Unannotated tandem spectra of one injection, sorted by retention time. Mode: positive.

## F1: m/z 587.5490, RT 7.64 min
mz 587.5477 abund 1000
mz 519.2572 abund 213
mz 520.2618 abund 78
mz 186.9769 abund 35
mz 104.9644 abund 27
mz 172.9592 abund 23
mz 521.2686 abund 23
mz 184.8670 abund 17
mz 90.9479 abund 14
mz 200.9336 abund 13
mz 254.9654 abund 12
mz 585.5359 abund 12
mz 585.2900 abund 8
mz 214.9460 abund 8
mz 176.0503 abund 8
mz 371.1625 abund 8
mz 309.1142 abund 7

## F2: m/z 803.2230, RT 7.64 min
mz 783.8746 abund 1000
mz 783.5397 abund 900
mz 803.2224 abund 875
mz 784.2093 abund 654
mz 784.5423 abund 331
mz 801.5389 abund 165
mz 784.8782 abund 153
mz 782.8659 abund 98
mz 783.2014 abund 98
mz 799.5475 abund 83
mz 790.7746 abund 76
mz 765.2677 abund 71
mz 785.2115 abund 70
mz 765.5178 abund 60
mz 764.1928 abund 57
mz 764.5221 abund 54
mz 765.7631 abund 53
mz 790.5370 abund 48
mz 780.0390 abund 47
mz 801.0413 abund 47
mz 791.0345 abund 42
mz 791.2852 abund 35
mz 764.8610 abund 34
mz 766.0247 abund 34
mz 799.8871 abund 33
mz 754.5127 abund 30
mz 791.5367 abund 29
mz 754.2700 abund 29
mz 800.5392 abund 27
mz 801.2872 abund 26
mz 799.2112 abund 24
mz 765.0117 abund 23
mz 799.7463 abund 22

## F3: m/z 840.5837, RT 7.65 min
mz 783.8747 abund 1000
mz 783.5386 abund 789
mz 784.2079 abund 699
mz 840.5854 abund 484
mz 784.5436 abund 326
mz 764.5270 abund 227
mz 838.5668 abund 211
mz 838.3131 abund 165
mz 838.8107 abund 156
mz 784.8791 abund 147
mz 764.1943 abund 139
mz 838.0629 abund 132
mz 764.8596 abund 128
mz 801.7886 abund 127
mz 783.2008 abund 118
mz 839.0642 abund 89
mz 802.0353 abund 85
mz 827.3052 abund 73
mz 782.8718 abund 71
mz 817.5607 abund 67
mz 827.5588 abund 67
mz 802.2923 abund 61
mz 825.8217 abund 57
mz 827.0533 abund 56
mz 785.2068 abund 53
mz 798.2136 abund 53
mz 827.8053 abund 51
mz 801.5384 abund 49
mz 818.2227 abund 43
mz 837.5674 abund 42
mz 790.7829 abund 42
mz 837.2429 abund 40
mz 798.5495 abund 39
mz 791.0334 abund 37
mz 828.3166 abund 37
mz 779.7695 abund 36

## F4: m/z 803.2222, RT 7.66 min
mz 783.8734 abund 1000
mz 803.2200 abund 943
mz 783.5391 abund 938
mz 784.2084 abund 540
mz 784.5417 abund 270
mz 801.5367 abund 154
mz 783.2000 abund 113
mz 784.8766 abund 110
mz 765.5141 abund 103
mz 782.8685 abund 84
mz 790.7836 abund 74
mz 791.0312 abund 70
mz 799.5500 abund 66
mz 790.5298 abund 55
mz 764.5287 abund 51
mz 765.2659 abund 49
mz 785.2056 abund 49
mz 801.0452 abund 41
mz 764.1934 abund 40
mz 765.7668 abund 39
mz 754.5095 abund 37
mz 765.0150 abund 36
mz 799.2187 abund 34
mz 779.5292 abund 34
mz 764.8663 abund 34
mz 800.1354 abund 33
mz 799.8871 abund 28
mz 766.2570 abund 28
mz 801.2905 abund 28
mz 766.0163 abund 26
mz 754.7606 abund 26
mz 791.2794 abund 24
mz 754.2527 abund 24
mz 214.9496 abund 21
mz 791.5280 abund 20

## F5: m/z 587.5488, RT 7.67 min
mz 587.5479 abund 1000
mz 519.2589 abund 202
mz 520.2612 abund 82
mz 104.9642 abund 30
mz 186.9750 abund 24
mz 184.8681 abund 22
mz 585.5389 abund 20
mz 172.9599 abund 18
mz 521.2629 abund 14
mz 214.9507 abund 13
mz 240.9514 abund 13
mz 176.0492 abund 13
mz 514.4569 abund 9
mz 254.9688 abund 8

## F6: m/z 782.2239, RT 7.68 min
mz 764.1927 abund 1000
mz 764.5286 abund 995
mz 764.8607 abund 649
mz 780.0250 abund 568
mz 779.7748 abund 527
mz 780.2756 abund 514
mz 779.5275 abund 491
mz 765.5197 abund 264
mz 765.1962 abund 255
mz 779.2797 abund 221
mz 780.5260 abund 209
mz 765.2594 abund 203
mz 765.0147 abund 157
mz 766.0160 abund 139
mz 779.2007 abund 130
mz 438.2802 abund 112
mz 778.8641 abund 112
mz 765.7634 abund 110
mz 409.2589 abund 101
mz 766.2668 abund 97
mz 447.2890 abund 87
mz 467.3017 abund 77
mz 769.9276 abund 77
mz 496.3256 abund 73
mz 742.9922 abund 72
mz 779.0172 abund 70
mz 778.5233 abund 70
mz 768.7745 abund 69
mz 612.4042 abund 65
mz 769.5255 abund 60
mz 737.5014 abund 58

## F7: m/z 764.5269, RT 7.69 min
mz 764.5261 abund 1000
mz 685.4406 abund 18
mz 728.7469 abund 15
mz 467.2986 abund 15
mz 728.9954 abund 15
mz 525.3453 abund 13
mz 728.4944 abund 12
mz 719.8295 abund 10
mz 117.0642 abund 9
mz 621.4158 abund 9
mz 389.2455 abund 9
mz 380.2364 abund 8
mz 254.9696 abund 8
mz 761.4317 abund 8
mz 744.0096 abund 8
mz 745.1794 abund 8
mz 720.1631 abund 7
mz 157.0804 abund 7
mz 761.9083 abund 7
mz 762.9110 abund 7
mz 744.2508 abund 7
mz 409.2606 abund 7
mz 686.4398 abund 6

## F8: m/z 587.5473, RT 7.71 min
mz 587.5470 abund 1000
mz 519.2569 abund 367
mz 520.2632 abund 125
mz 104.9633 abund 65
mz 186.9746 abund 45
mz 172.9583 abund 24
mz 176.0438 abund 19
mz 184.8713 abund 17
mz 90.9478 abund 14
mz 214.9530 abund 13
mz 175.0182 abund 13
mz 254.9640 abund 13
mz 200.9362 abund 12
mz 176.9931 abund 11

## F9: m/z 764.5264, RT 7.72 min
mz 764.5263 abund 1000
mz 685.4381 abund 30
mz 743.9938 abund 16
mz 389.2463 abund 15
mz 409.2590 abund 15
mz 467.3076 abund 15
mz 496.3246 abund 14
mz 738.8448 abund 11
mz 228.9664 abund 11
mz 728.7285 abund 11
mz 447.2807 abund 11
mz 641.4343 abund 11
mz 214.9504 abund 11
mz 438.2840 abund 11
mz 728.9985 abund 11
mz 719.4841 abund 10
mz 747.2427 abund 10
mz 761.5067 abund 10
mz 762.2552 abund 10
mz 525.8474 abund 10
mz 762.1157 abund 9
mz 409.7657 abund 8
mz 175.1127 abund 8
mz 525.3514 abund 8
mz 621.4254 abund 8
mz 554.8698 abund 8
mz 732.2651 abund 8
mz 762.5155 abund 8
mz 729.2390 abund 8
mz 739.5071 abund 8

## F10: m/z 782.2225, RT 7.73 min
mz 764.1898 abund 1000
mz 764.5283 abund 873
mz 779.7786 abund 865
mz 780.0259 abund 774
mz 780.2723 abund 695
mz 779.5234 abund 606
mz 764.8578 abund 496
mz 780.5232 abund 437
mz 765.5161 abund 335
mz 765.1960 abund 296
mz 765.2632 abund 280
mz 765.7694 abund 189
mz 769.0150 abund 161
mz 766.0089 abund 152
mz 765.0087 abund 138
mz 779.0214 abund 137
mz 779.1984 abund 133
mz 779.2795 abund 127
mz 554.3651 abund 110
mz 117.0632 abund 107
mz 647.3630 abund 107
mz 467.2986 abund 105
mz 778.8729 abund 103
mz 447.2841 abund 101
mz 778.5391 abund 101
mz 496.3246 abund 100
mz 778.7456 abund 97
mz 743.5005 abund 91
mz 769.5317 abund 90
mz 525.3497 abund 87
mz 175.1123 abund 84
mz 389.2436 abund 82
mz 768.7574 abund 80
mz 438.2831 abund 78
mz 583.3851 abund 77

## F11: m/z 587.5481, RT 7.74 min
mz 587.5461 abund 1000
mz 519.2576 abund 342
mz 520.2601 abund 71
mz 172.9573 abund 60
mz 104.9625 abund 47
mz 186.9759 abund 42
mz 176.0451 abund 25
mz 585.5304 abund 22
mz 521.2558 abund 22
mz 184.8666 abund 17
mz 254.9667 abund 17
mz 64.9456 abund 16
mz 128.9287 abund 15
mz 132.9614 abund 14
mz 158.9411 abund 14

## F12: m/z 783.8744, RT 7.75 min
mz 783.8737 abund 1000
mz 764.1901 abund 73
mz 764.5256 abund 70
mz 764.8591 abund 44
mz 780.5207 abund 32
mz 780.2715 abund 24
mz 765.5219 abund 24
mz 780.0222 abund 21
mz 765.1940 abund 20
mz 781.7493 abund 16
mz 765.2654 abund 14
mz 765.0111 abund 14
mz 467.3034 abund 12
mz 409.2604 abund 11
mz 380.2379 abund 11
mz 496.3270 abund 11
mz 647.3646 abund 10
mz 389.2456 abund 10
mz 525.3486 abund 9
mz 780.7724 abund 9
mz 438.2779 abund 9
mz 447.2874 abund 9
mz 743.4998 abund 8
mz 117.0639 abund 8
mz 765.7683 abund 8
mz 782.1236 abund 7
mz 670.4545 abund 7
mz 467.8100 abund 7
mz 766.0162 abund 7
mz 175.1131 abund 7
mz 781.5095 abund 7
mz 679.4606 abund 6
mz 768.7684 abund 6
mz 186.1055 abund 6
mz 769.2718 abund 6
mz 496.8210 abund 6

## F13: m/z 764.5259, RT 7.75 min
mz 764.5258 abund 1000
mz 685.4360 abund 31
mz 728.7419 abund 21
mz 102.0988 abund 21
mz 728.9923 abund 19
mz 763.0035 abund 17
mz 496.3270 abund 16
mz 719.8232 abund 15
mz 761.7699 abund 14
mz 761.2795 abund 13
mz 744.5035 abund 13
mz 761.5173 abund 13
mz 525.3426 abund 13
mz 467.2973 abund 13
mz 729.2435 abund 13
mz 738.8359 abund 12
mz 735.4977 abund 12
mz 497.2745 abund 12
mz 313.1874 abund 12
mz 747.0067 abund 12
mz 721.4763 abund 12
mz 686.4372 abund 11
mz 409.2560 abund 11
mz 745.4963 abund 11
mz 240.9515 abund 11
mz 438.2806 abund 11
mz 732.9968 abund 10
mz 505.3341 abund 10
mz 720.1611 abund 10

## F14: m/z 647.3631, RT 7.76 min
mz 647.3627 abund 1000
mz 104.9634 abund 70
mz 214.9498 abund 43
mz 240.9511 abund 27
mz 172.9567 abund 25
mz 608.4167 abund 24
mz 645.4945 abund 21
mz 186.9742 abund 20
mz 158.9402 abund 19
mz 254.9659 abund 18
mz 176.9937 abund 17
mz 166.9818 abund 17
mz 519.2587 abund 17
mz 645.5472 abund 16
mz 134.9797 abund 13
mz 200.9346 abund 13
mz 644.6081 abund 13
mz 184.8676 abund 12
mz 268.9823 abund 12

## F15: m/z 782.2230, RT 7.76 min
mz 780.0237 abund 1000
mz 779.7723 abund 835
mz 764.5280 abund 833
mz 779.5240 abund 784
mz 764.1905 abund 764
mz 780.2757 abund 715
mz 764.8624 abund 610
mz 780.5228 abund 483
mz 765.2601 abund 275
mz 765.5137 abund 265
mz 467.2993 abund 216
mz 647.3656 abund 209
mz 779.2808 abund 194
mz 496.3247 abund 183
mz 779.2009 abund 176
mz 765.7662 abund 150
mz 765.1942 abund 149
mz 778.5261 abund 128
mz 769.0136 abund 124
mz 778.7369 abund 118
mz 778.8648 abund 112
mz 380.2388 abund 111
mz 409.2608 abund 109
mz 447.2864 abund 109
mz 505.3283 abund 105
mz 766.0142 abund 105
mz 765.0047 abund 101
mz 525.3480 abund 98
mz 554.3671 abund 98
mz 743.2515 abund 93
mz 351.2155 abund 91

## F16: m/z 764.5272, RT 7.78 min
mz 764.5262 abund 1000
mz 685.4389 abund 45
mz 761.8995 abund 27
mz 744.0043 abund 23
mz 686.4445 abund 23
mz 761.7375 abund 22
mz 762.2514 abund 19
mz 761.4197 abund 18
mz 240.9531 abund 18
mz 743.7505 abund 17
mz 117.0655 abund 17
mz 761.5010 abund 17
mz 728.4908 abund 17
mz 563.3707 abund 15
mz 761.2678 abund 15
mz 467.8034 abund 14
mz 720.4954 abund 14
mz 762.0093 abund 14
mz 762.4370 abund 14
mz 525.3458 abund 13
mz 102.0975 abund 13
mz 719.4983 abund 13
mz 629.3740 abund 13
mz 172.9594 abund 12
mz 254.9727 abund 12
mz 762.4878 abund 12
mz 717.7343 abund 11
mz 739.1720 abund 11

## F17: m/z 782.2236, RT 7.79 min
mz 779.7751 abund 1000
mz 780.0247 abund 750
mz 779.5242 abund 623
mz 764.1928 abund 608
mz 780.2755 abund 545
mz 764.5279 abund 526
mz 780.5369 abund 396
mz 764.8607 abund 315
mz 765.2643 abund 217
mz 765.5164 abund 162
mz 467.3066 abund 155
mz 778.5310 abund 149
mz 438.2804 abund 145
mz 779.2814 abund 135
mz 380.2364 abund 120
mz 769.9293 abund 115
mz 779.1989 abund 115
mz 765.1943 abund 114
mz 447.2849 abund 111
mz 409.2609 abund 110
mz 765.0125 abund 110
mz 778.8703 abund 104
mz 769.0186 abund 103
mz 186.1038 abund 102
mz 778.9382 abund 95
mz 496.3293 abund 95
mz 554.3674 abund 93
mz 765.7623 abund 93
mz 743.2550 abund 90
mz 175.1129 abund 89
mz 779.0162 abund 87
mz 769.2720 abund 84
mz 647.3662 abund 83
mz 389.2435 abund 82
mz 768.5247 abund 81

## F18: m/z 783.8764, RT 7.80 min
mz 783.8758 abund 1000
mz 764.1923 abund 41
mz 780.2789 abund 39
mz 764.5287 abund 37
mz 764.8609 abund 23
mz 780.5424 abund 23
mz 765.5195 abund 21
mz 765.2664 abund 17
mz 780.0256 abund 16
mz 117.0644 abund 13
mz 780.7747 abund 12
mz 765.1951 abund 12
mz 525.3514 abund 11
mz 467.3020 abund 11
mz 781.5546 abund 11
mz 438.2846 abund 10
mz 186.1042 abund 9
mz 496.3239 abund 9
mz 765.7677 abund 9
mz 389.2458 abund 8
mz 313.1862 abund 8
mz 769.0225 abund 8
mz 447.2877 abund 8
mz 765.0126 abund 8
mz 769.9303 abund 8
mz 380.2400 abund 8
mz 612.4155 abund 8
mz 647.3687 abund 7
mz 467.8017 abund 7
mz 554.3688 abund 7
mz 583.3893 abund 7
mz 779.7709 abund 7
mz 409.2613 abund 6
mz 769.5294 abund 6
mz 351.2173 abund 6
mz 781.3289 abund 6

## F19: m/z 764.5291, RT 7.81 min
mz 764.5291 abund 1000
mz 685.4411 abund 62
mz 102.0986 abund 38
mz 720.1520 abund 32
mz 761.5057 abund 31
mz 732.5045 abund 28
mz 761.7663 abund 28
mz 728.9999 abund 27
mz 240.9526 abund 26
mz 254.9691 abund 26
mz 438.2775 abund 24
mz 686.4388 abund 23
mz 761.4343 abund 23
mz 214.9498 abund 22
mz 228.9697 abund 21
mz 467.3051 abund 21
mz 719.4932 abund 21
mz 744.0093 abund 21
mz 744.4955 abund 21
mz 738.8367 abund 21
mz 525.3443 abund 20
mz 743.2455 abund 19
mz 172.9594 abund 18
mz 761.2766 abund 18
mz 496.3246 abund 18
mz 739.5134 abund 18
mz 746.9968 abund 18
mz 739.1773 abund 17
mz 719.8248 abund 16
mz 728.7468 abund 16
mz 762.2638 abund 16

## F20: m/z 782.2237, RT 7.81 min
mz 779.7797 abund 1000
mz 780.0258 abund 873
mz 779.5279 abund 797
mz 780.2764 abund 708
mz 764.5301 abund 480
mz 780.5436 abund 472
mz 764.1940 abund 446
mz 764.8628 abund 293
mz 765.5152 abund 191
mz 496.3248 abund 152
mz 438.2851 abund 151
mz 765.0148 abund 144
mz 779.2814 abund 143
mz 765.7629 abund 139
mz 467.3059 abund 135
mz 765.1926 abund 132
mz 779.2051 abund 120
mz 778.5396 abund 118
mz 768.7654 abund 117
mz 779.0334 abund 116
mz 409.2643 abund 115
mz 467.8033 abund 113
mz 768.5262 abund 107
mz 554.3769 abund 107
mz 765.2733 abund 100
mz 766.0195 abund 99
mz 743.5026 abund 99
mz 779.1473 abund 94
mz 447.2838 abund 92
mz 186.1061 abund 89
mz 389.2425 abund 87

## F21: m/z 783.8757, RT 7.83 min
mz 783.8749 abund 1000
mz 764.5292 abund 32
mz 780.5574 abund 27
mz 780.2770 abund 26
mz 764.1909 abund 22
mz 764.8623 abund 21
mz 780.0199 abund 16
mz 765.2643 abund 12
mz 525.3475 abund 11
mz 765.5186 abund 10
mz 781.5587 abund 10
mz 438.2851 abund 9
mz 765.1971 abund 9
mz 781.7373 abund 9
mz 554.3677 abund 8
mz 186.1059 abund 8
mz 781.3424 abund 8
mz 496.3255 abund 7
mz 780.7707 abund 7
mz 467.3032 abund 7
mz 781.0240 abund 7
mz 175.1137 abund 7
mz 781.5088 abund 7
mz 117.0637 abund 7
mz 768.7730 abund 7
mz 743.5045 abund 7
mz 447.2861 abund 6
mz 737.5029 abund 6
mz 389.2460 abund 6
mz 679.4627 abund 6
mz 409.7622 abund 6
mz 525.8492 abund 6
mz 769.5255 abund 6
mz 438.7840 abund 6
mz 313.1923 abund 5
mz 409.2619 abund 5

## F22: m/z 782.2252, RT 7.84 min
mz 779.5261 abund 1000
mz 779.7761 abund 992
mz 780.0264 abund 889
mz 780.2780 abund 688
mz 780.5511 abund 586
mz 764.1946 abund 419
mz 764.5267 abund 384
mz 764.8638 abund 271
mz 765.2648 abund 189
mz 779.2815 abund 189
mz 765.7768 abund 152
mz 765.5115 abund 144
mz 743.5021 abund 141
mz 438.2820 abund 130
mz 389.2425 abund 128
mz 496.3234 abund 125
mz 778.5338 abund 125
mz 765.1953 abund 123
mz 467.3079 abund 119
mz 525.3485 abund 112
mz 769.0145 abund 111
mz 409.2612 abund 110
mz 768.7695 abund 104
mz 779.1985 abund 96
mz 554.3742 abund 94
mz 583.3865 abund 94
mz 117.0648 abund 90
mz 779.0383 abund 90

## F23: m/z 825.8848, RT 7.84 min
mz 803.2223 abund 1000
mz 802.8879 abund 986
mz 783.8751 abund 789
mz 803.5565 abund 768
mz 783.5399 abund 613
mz 803.8901 abund 424
mz 784.2104 abund 417
mz 784.5449 abund 261
mz 822.5648 abund 242
mz 802.2188 abund 233
mz 802.5485 abund 232
mz 804.2261 abund 221
mz 764.5253 abund 185
mz 822.2327 abund 164
mz 780.0292 abund 160
mz 764.8571 abund 154
mz 790.7823 abund 149
mz 784.8813 abund 133
mz 780.2704 abund 131
mz 805.5440 abund 118
mz 805.2939 abund 116
mz 779.5278 abund 115
mz 686.4402 abund 105
mz 779.7745 abund 105
mz 805.7939 abund 105
mz 822.9095 abund 92
mz 821.8951 abund 83
mz 811.3182 abund 82
mz 790.5443 abund 78
mz 791.5327 abund 74
mz 805.0386 abund 73
mz 791.0344 abund 73
mz 798.5574 abund 70
mz 791.2829 abund 69
mz 823.5648 abund 68
mz 764.1906 abund 67

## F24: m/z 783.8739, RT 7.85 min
mz 783.8733 abund 1000
mz 780.2751 abund 32
mz 780.5291 abund 21
mz 764.1923 abund 19
mz 764.5260 abund 19
mz 764.8598 abund 16
mz 780.0241 abund 15
mz 496.3270 abund 10
mz 117.0639 abund 10
mz 765.5166 abund 9
mz 765.2628 abund 9
mz 447.2852 abund 9
mz 781.5482 abund 9
mz 409.2606 abund 8
mz 781.2570 abund 8
mz 438.2806 abund 8
mz 765.7629 abund 8
mz 743.2518 abund 8
mz 525.3434 abund 8
mz 380.2361 abund 7
mz 765.0098 abund 7
mz 781.0222 abund 7
mz 780.7734 abund 7
mz 409.7591 abund 7
mz 781.7446 abund 7
mz 186.1042 abund 7
mz 737.4999 abund 7
mz 779.7767 abund 6
mz 389.2414 abund 6
mz 765.1957 abund 6
mz 769.5190 abund 6
mz 743.4996 abund 6
mz 583.3899 abund 6
mz 467.3059 abund 6
mz 782.3258 abund 6
mz 554.3704 abund 6

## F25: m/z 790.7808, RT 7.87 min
mz 764.5214 abund 1000
mz 790.7822 abund 966
mz 764.8591 abund 706
mz 754.2563 abund 347
mz 765.1891 abund 334
mz 754.7571 abund 264
mz 764.1960 abund 262
mz 788.5266 abund 217
mz 754.5091 abund 190
mz 787.5276 abund 190
mz 765.5318 abund 161
mz 779.7777 abund 131
mz 754.0104 abund 121
mz 789.1994 abund 113
mz 788.8817 abund 99
mz 788.1995 abund 97
mz 757.5109 abund 85
mz 772.0192 abund 82
mz 787.7464 abund 82
mz 776.2671 abund 76
mz 789.0994 abund 76
mz 770.2299 abund 73
mz 743.2495 abund 72
mz 779.5065 abund 72
mz 755.0040 abund 71
mz 780.2717 abund 71
mz 743.7641 abund 68
mz 768.2724 abund 66
mz 788.1224 abund 65
mz 158.9425 abund 63

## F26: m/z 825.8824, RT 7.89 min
mz 803.2214 abund 1000
mz 802.8839 abund 980
mz 783.8726 abund 832
mz 803.5536 abund 660
mz 783.5355 abund 542
mz 784.2080 abund 512
mz 803.8875 abund 446
mz 802.5508 abund 297
mz 822.2321 abund 232
mz 784.5385 abund 220
mz 822.5672 abund 217
mz 802.2106 abund 166
mz 804.2286 abund 165
mz 780.0238 abund 128
mz 805.2939 abund 125
mz 822.9041 abund 124
mz 805.5421 abund 122
mz 790.7793 abund 107
mz 779.7713 abund 106
mz 780.2792 abund 104
mz 764.1901 abund 102
mz 784.8770 abund 101
mz 686.4377 abund 98
mz 821.8983 abund 95
mz 764.8559 abund 91
mz 791.0352 abund 89
mz 790.5286 abund 83
mz 823.2386 abund 79
mz 823.5675 abund 78
mz 805.7889 abund 72
mz 791.2872 abund 70
mz 798.5496 abund 69
mz 804.5534 abund 57
mz 779.5280 abund 57
mz 765.1912 abund 56
mz 764.5292 abund 53

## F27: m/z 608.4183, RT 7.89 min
mz 608.4161 abund 1000
mz 172.9592 abund 76
mz 240.9519 abund 51
mz 104.9648 abund 47
mz 254.9657 abund 39
mz 228.9668 abund 36
mz 175.0151 abund 20
mz 403.1660 abund 19
mz 605.4119 abund 19
mz 64.9419 abund 18
mz 158.9394 abund 18
mz 537.2927 abund 16

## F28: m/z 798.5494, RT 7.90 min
mz 798.5493 abund 1000
mz 780.0237 abund 530
mz 779.7745 abund 360
mz 779.5253 abund 318
mz 796.7979 abund 314
mz 797.0484 abund 304
mz 783.8719 abund 255
mz 783.5378 abund 247
mz 754.5034 abund 243
mz 780.2718 abund 224
mz 796.5432 abund 197
mz 780.5218 abund 194
mz 795.0300 abund 148
mz 754.2605 abund 139
mz 795.5271 abund 136
mz 758.2571 abund 113
mz 784.2123 abund 98
mz 754.0048 abund 85
mz 794.7803 abund 85
mz 186.1027 abund 81
mz 409.2605 abund 80
mz 739.5079 abund 78
mz 795.2863 abund 77
mz 770.1293 abund 76
mz 525.3502 abund 74
mz 765.2599 abund 74
mz 780.7744 abund 74
mz 778.5382 abund 73
mz 447.2873 abund 71
mz 765.5074 abund 67
mz 794.5331 abund 67
mz 737.5016 abund 64
mz 254.9682 abund 63
mz 496.3267 abund 63

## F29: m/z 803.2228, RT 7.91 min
mz 803.2224 abund 1000
mz 783.8760 abund 844
mz 783.5408 abund 740
mz 784.2105 abund 523
mz 784.5428 abund 240
mz 784.8787 abund 106
mz 790.7831 abund 34
mz 801.5408 abund 33
mz 791.0322 abund 33
mz 799.5544 abund 30
mz 785.2188 abund 26
mz 790.5315 abund 22
mz 791.2809 abund 21
mz 799.2239 abund 21
mz 769.0175 abund 20
mz 780.0267 abund 19
mz 438.2816 abund 17
mz 783.2012 abund 17

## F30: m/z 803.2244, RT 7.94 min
mz 803.2239 abund 1000
mz 783.8763 abund 771
mz 783.5412 abund 699
mz 784.2102 abund 469
mz 784.5461 abund 245
mz 784.8819 abund 112
mz 785.2163 abund 42
mz 801.5420 abund 37
mz 783.2045 abund 23
mz 791.0301 abund 21
mz 799.5504 abund 20
mz 467.3051 abund 19
mz 790.7818 abund 18
mz 780.5257 abund 17
mz 525.3428 abund 16
mz 791.2851 abund 16

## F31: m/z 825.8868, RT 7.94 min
mz 803.2248 abund 1000
mz 802.8893 abund 952
mz 803.5592 abund 768
mz 783.8740 abund 596
mz 783.5434 abund 516
mz 803.8929 abund 411
mz 822.5704 abund 359
mz 784.2127 abund 330
mz 822.2352 abund 315
mz 802.5543 abund 226
mz 822.9058 abund 192
mz 802.2162 abund 167
mz 784.5484 abund 160
mz 779.7791 abund 147
mz 804.2321 abund 145
mz 780.0305 abund 118
mz 784.8782 abund 95
mz 823.2335 abund 92
mz 823.5620 abund 84
mz 805.8004 abund 83
mz 686.4435 abund 78
mz 780.5209 abund 76
mz 805.5370 abund 75
mz 804.5656 abund 75
mz 821.9002 abund 75
mz 805.2955 abund 71
mz 780.2795 abund 65
mz 790.7911 abund 64
mz 791.2879 abund 61
mz 791.0372 abund 60
mz 779.5392 abund 57
mz 687.4466 abund 46
mz 254.9686 abund 46
mz 791.5380 abund 45
mz 764.1920 abund 42
mz 799.2240 abund 41

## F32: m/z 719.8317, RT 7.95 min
mz 719.8287 abund 1000
mz 717.7302 abund 231
mz 718.2348 abund 148
mz 717.4783 abund 144
mz 717.9877 abund 110
mz 699.7199 abund 102
mz 519.2625 abund 96
mz 685.4377 abund 95
mz 186.9769 abund 78
mz 254.9666 abund 75
mz 172.9619 abund 68
mz 397.2714 abund 66
mz 240.9515 abund 63
mz 214.9495 abund 57
mz 699.9730 abund 48
mz 176.0446 abund 46
mz 700.4573 abund 46
mz 718.0963 abund 42
mz 699.4785 abund 41
mz 702.9680 abund 40
mz 157.1034 abund 39
mz 268.9847 abund 39
mz 717.2184 abund 38
mz 648.7850 abund 36
mz 90.9456 abund 35
mz 500.9932 abund 34
mz 104.9631 abund 33
mz 228.9697 abund 32
mz 695.9803 abund 32
mz 700.2369 abund 32
mz 701.8256 abund 31
mz 162.0566 abund 31
mz 707.4860 abund 31
mz 716.5071 abund 31

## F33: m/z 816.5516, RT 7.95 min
mz 816.5504 abund 1000
mz 685.4355 abund 539
mz 812.8917 abund 439
mz 779.5300 abund 425
mz 798.2139 abund 364
mz 798.5530 abund 351
mz 813.5532 abund 340
mz 793.2026 abund 338
mz 779.7796 abund 330
mz 780.0258 abund 319
mz 793.5440 abund 316
mz 780.2748 abund 286
mz 797.0527 abund 275
mz 784.5472 abund 267
mz 792.8775 abund 257
mz 783.5369 abund 248
mz 802.5301 abund 245
mz 813.2282 abund 231
mz 754.5031 abund 221
mz 814.2769 abund 220
mz 764.1989 abund 203
mz 783.8699 abund 184
mz 813.2941 abund 183
mz 813.0350 abund 182
mz 780.5189 abund 178
mz 764.5369 abund 174
mz 797.3038 abund 174
mz 793.8758 abund 162
mz 798.8939 abund 161
mz 814.5215 abund 160
mz 805.0393 abund 155
mz 805.5458 abund 149
mz 254.9669 abund 141
mz 813.8902 abund 141
mz 794.5539 abund 139
mz 814.0352 abund 137

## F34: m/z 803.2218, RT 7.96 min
mz 803.2219 abund 1000
mz 783.8738 abund 772
mz 783.5392 abund 655
mz 784.2075 abund 420
mz 784.5425 abund 232
mz 784.8752 abund 95
mz 801.5413 abund 32
mz 785.2130 abund 29
mz 799.5546 abund 28
mz 791.0362 abund 21
mz 790.5340 abund 20
mz 790.7849 abund 18
mz 801.2978 abund 17

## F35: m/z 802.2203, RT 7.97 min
mz 783.8741 abund 1000
mz 783.5389 abund 794
mz 784.2073 abund 671
mz 784.5410 abund 277
mz 802.2158 abund 265
mz 798.8823 abund 189
mz 798.5495 abund 188
mz 784.8764 abund 113
mz 799.2148 abund 101
mz 779.7764 abund 38
mz 798.2114 abund 31
mz 496.3249 abund 31
mz 799.8916 abund 29
mz 780.0205 abund 28
mz 790.7795 abund 26
mz 380.2381 abund 24
mz 799.5552 abund 22
mz 525.3438 abund 22
mz 790.5338 abund 21
mz 768.7747 abund 21
mz 467.3046 abund 21

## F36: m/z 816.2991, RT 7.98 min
mz 816.3016 abund 1000
mz 812.8865 abund 447
mz 779.7773 abund 430
mz 813.2256 abund 404
mz 685.4377 abund 374
mz 784.2087 abund 344
mz 812.5549 abund 341
mz 780.0300 abund 305
mz 784.5459 abund 302
mz 798.5532 abund 241
mz 798.2131 abund 210
mz 813.2923 abund 207
mz 783.8718 abund 206
mz 793.2009 abund 206
mz 780.2750 abund 204
mz 784.8710 abund 197
mz 797.0493 abund 183
mz 813.5597 abund 182
mz 814.5392 abund 179
mz 793.5444 abund 174
mz 240.9543 abund 167
mz 796.7952 abund 157
mz 802.0419 abund 157
mz 813.0455 abund 136
mz 769.5236 abund 135
mz 814.2704 abund 132
mz 780.5247 abund 131
mz 798.8988 abund 130
mz 158.1313 abund 129
mz 779.5334 abund 126
mz 813.8945 abund 125
mz 783.5340 abund 124
mz 769.0214 abund 123
mz 796.5437 abund 121
mz 802.5504 abund 118
mz 754.2592 abund 110

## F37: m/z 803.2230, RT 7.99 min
mz 803.2219 abund 1000
mz 783.8757 abund 721
mz 783.5396 abund 581
mz 784.2087 abund 423
mz 784.5408 abund 204
mz 784.8754 abund 90
mz 785.2153 abund 33
mz 791.0298 abund 22
mz 790.7885 abund 19
mz 496.3264 abund 19
mz 801.5453 abund 19
mz 779.7751 abund 17
mz 799.5548 abund 15

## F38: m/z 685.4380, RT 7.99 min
mz 685.4376 abund 1000
mz 519.2570 abund 11
mz 520.2638 abund 7
mz 619.5191 abund 6
mz 104.9618 abund 5

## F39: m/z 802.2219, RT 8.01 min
mz 783.8745 abund 1000
mz 783.5391 abund 706
mz 784.2086 abund 589
mz 784.5430 abund 271
mz 802.2131 abund 252
mz 784.8809 abund 130
mz 798.5495 abund 124
mz 798.8812 abund 123
mz 799.2202 abund 58
mz 799.5496 abund 35
mz 785.2116 abund 35
mz 798.2238 abund 27
mz 780.2711 abund 24
mz 783.7862 abund 23
mz 779.7766 abund 22
mz 438.2848 abund 21
mz 790.5321 abund 21
mz 496.3275 abund 20
mz 780.0231 abund 20

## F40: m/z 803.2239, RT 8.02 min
mz 803.2230 abund 1000
mz 783.8757 abund 625
mz 783.5405 abund 526
mz 784.2089 abund 359
mz 784.5430 abund 183
mz 784.8808 abund 83
mz 785.2112 abund 23
mz 779.7861 abund 20
mz 799.5552 abund 20
mz 780.0267 abund 20
mz 801.5429 abund 18
mz 790.5323 abund 15
mz 779.5223 abund 14
mz 791.0304 abund 14
mz 768.5197 abund 14
mz 799.2203 abund 13
mz 769.0227 abund 13
mz 801.2908 abund 13
mz 554.3683 abund 13

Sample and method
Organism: Paenibacillus
MS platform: impact HD
Material: bacterial culture extract
Medium: Nutrient Broth
Treatment: coffee extract
Time: 48 h
Title: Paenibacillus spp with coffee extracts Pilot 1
